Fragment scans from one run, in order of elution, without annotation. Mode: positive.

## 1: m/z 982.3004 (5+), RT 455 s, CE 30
337.154   0.17; 355.160   0.29; 403.229   0.34; 410.034   0.16; 656.364   0.20; 722.877   0.29; 723.375   0.33; 769.396   0.19; 774.400   0.18; 789.371   0.19; 817.421   0.18; 832.932   0.21; 845.942   0.28; 942.879   0.30; 945.494   0.28; 950.504   0.20; 951.116   0.26; 964.498   0.36; 968.516   0.41; 971.697   0.35; 972.100   0.29; 972.301   0.39; 993.518   0.20; 1003.845   0.18; 1004.509   0.21; 1010.515   0.20; 1013.538   0.22; 1042.546   0.27; 1049.573   0.22; 1095.088   0.20; 1117.315   0.24; 1170.618   0.35; 1444.721   1.00; 1445.720   0.79; 2545.768   0.20; 4073.052   0.21

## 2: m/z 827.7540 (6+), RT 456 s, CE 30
442.226   0.28; 514.263   0.25; 543.276   0.30; 544.214   0.24; 619.304   0.23; 656.364   0.30; 762.401   0.21; 769.903   0.29; 773.644   0.26; 773.910   0.24; 774.155   0.49; 778.380   0.32; 819.931   0.26; 822.431   0.36; 830.895   1.00; 831.403   0.69; 831.907   0.31; 869.794   0.24; 876.400   0.21; 901.459   0.24; 907.470   0.36; 907.807   0.44; 908.144   0.24; 916.376   0.51; 927.474   0.21; 935.970   0.29; 936.487   0.24; 936.976   0.25; 968.516   0.22; 977.179   0.31; 1005.446   0.26; 1006.444   0.29; 1042.514   0.22; 1239.624   0.29; 1303.683   0.23; 1661.786   0.24

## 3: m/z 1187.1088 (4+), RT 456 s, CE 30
355.160   0.23; 403.229   0.30; 585.252   0.26; 1025.520   0.25; 1042.505   0.23; 1101.577   0.46; 1101.924   0.37; 1102.238   0.24; 1151.110   0.23; 1170.613   0.29; 1298.652   0.22; 1303.682   0.22; 1351.714   0.30; 1352.172   0.21; 1352.698   0.20; 1360.717   0.30; 1361.173   0.23; 1369.703   0.24; 1404.392   0.21; 1427.745   0.27; 1444.726   1.00; 1445.716   0.74; 1446.758   0.33; 1453.408   0.24; 1453.776   0.20; 1458.731   0.45; 1459.101   0.58; 1459.418   0.53; 1459.788   0.42; 1460.105   0.23; 1465.261   0.26; 1465.784   0.45; 1466.269   0.38; 1466.788   0.21; 1654.876   0.34; 1655.894   0.30

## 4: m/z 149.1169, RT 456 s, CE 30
55.935   0.54; 72.889   0.29; 84.960   0.95; 105.935   1.00; 111.024   0.40; 123.946   0.30; 125.002   0.23

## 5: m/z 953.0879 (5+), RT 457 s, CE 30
355.160   0.29; 403.229   0.35; 722.877   0.33; 789.371   0.37; 823.438   0.56; 828.436   0.26; 830.430   0.25; 830.670   0.63; 885.451   0.26; 913.463   0.35; 921.290   0.24; 936.242   0.29; 938.474   0.30; 946.487   0.29; 949.699   0.30; 950.282   0.32; 977.527   0.25; 1003.513   0.26; 1004.509   0.25; 1030.833   0.27; 1031.209   0.30; 1036.854   0.25; 1042.514   0.32; 1058.074   0.32; 1091.043   0.29; 1098.326   0.25; 1098.568   0.31; 1106.589   0.30; 1106.903   0.26; 1170.618   0.27; 1298.653   0.25; 1311.171   0.25; 1369.708   0.30; 1444.714   1.00; 1445.711   0.63; 1446.758   0.36

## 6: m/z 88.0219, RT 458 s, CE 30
56.051   0.04; 69.071   0.10; 70.066   1.00; 72.999   0.11

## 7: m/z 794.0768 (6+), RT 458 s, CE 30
355.159   0.39; 417.246   0.41; 544.212   0.29; 585.242   0.32; 649.840   0.34; 656.364   0.34; 674.345   0.29; 685.360   0.43; 721.361   0.36; 729.875   1.00; 730.382   0.94; 730.881   0.36; 769.405   0.42; 769.633   0.31; 769.897   0.31; 773.910   0.33; 774.156   0.32; 785.389   0.39; 786.404   0.27; 787.313   0.29; 803.391   0.64; 826.425   0.37; 834.941   0.37; 835.442   0.28; 869.453   0.30; 901.453   0.28; 907.155   0.27; 907.466   0.49; 907.800   0.31; 908.136   0.28; 916.353   0.48; 945.497   0.30; 1017.527   0.28; 1042.503   0.32; 1170.620   0.32; 1458.733   0.44

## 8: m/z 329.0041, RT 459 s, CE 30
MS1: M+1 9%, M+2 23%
98.985   1.00; 174.993   0.08; 176.988   0.03

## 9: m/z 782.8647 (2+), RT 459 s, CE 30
136.077   0.45; 165.055   0.13; 173.055   0.20; 182.080   0.19; 186.089   0.23; 214.119   0.25; 216.066   0.14; 237.087   0.26; 253.168   0.12; 261.085   0.11; 262.072   0.41; 279.095   0.38; 296.124   0.36; 493.230   0.15; 521.258   0.14; 585.294   0.95; 586.302   0.30; 698.391   0.40; 699.391   0.16; 813.421   0.75; 814.411   0.37; 870.427   0.20; 985.458   0.84; 986.460   0.34; 1042.480   0.31; 1043.473   0.16; 1142.556   0.35; 1143.556   0.19; 1170.542   1.00; 1171.532   0.55; 1172.558   0.20; 1241.618   0.58; 1242.603   0.38; 1243.608   0.10; 1269.631   0.12; 1384.638   0.11

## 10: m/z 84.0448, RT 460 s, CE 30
53.003   0.01; 55.055   0.03; 56.050   0.20; 56.966   0.01; 68.025   0.01; 71.952   0.01; 84.045   1.00

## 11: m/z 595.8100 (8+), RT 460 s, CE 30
344.130   0.23; 355.160   0.21; 373.174   0.16; 415.169   0.21; 417.247   0.37; 424.220   0.23; 442.235   0.29; 479.229   0.18; 525.265   0.29; 543.276   0.25; 544.214   0.24; 546.291   0.21; 585.250   1.00; 586.263   0.28; 587.248   0.19; 628.362   0.27; 635.337   0.31; 638.355   0.20; 649.842   0.19; 656.364   0.38; 680.857   0.18; 682.376   0.17; 716.303   0.43; 721.386   0.35; 721.864   0.20; 729.871   0.46; 730.382   0.23; 768.385   0.16; 785.410   0.28; 787.334   0.23; 869.137   0.18; 894.999   0.23; 895.482   0.20; 907.807   0.19; 942.468   0.17; 1014.548   0.16

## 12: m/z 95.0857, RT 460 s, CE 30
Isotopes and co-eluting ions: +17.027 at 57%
53.039   0.16; 55.055   0.15; 67.055   0.66; 78.961   0.10; 95.086   1.00

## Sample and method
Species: Homo sapiens
Acquired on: Agilent 6545 QTOF
Run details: extract: 80% methanol; strain: MDA-MB-231; material: breast cancer cells; genotype: control (empty vector); chromatography: Reversed phase; Agilent InfityLab Poroshell 120 SB-C18 (100 x 2.1mm, 2.7um)
Data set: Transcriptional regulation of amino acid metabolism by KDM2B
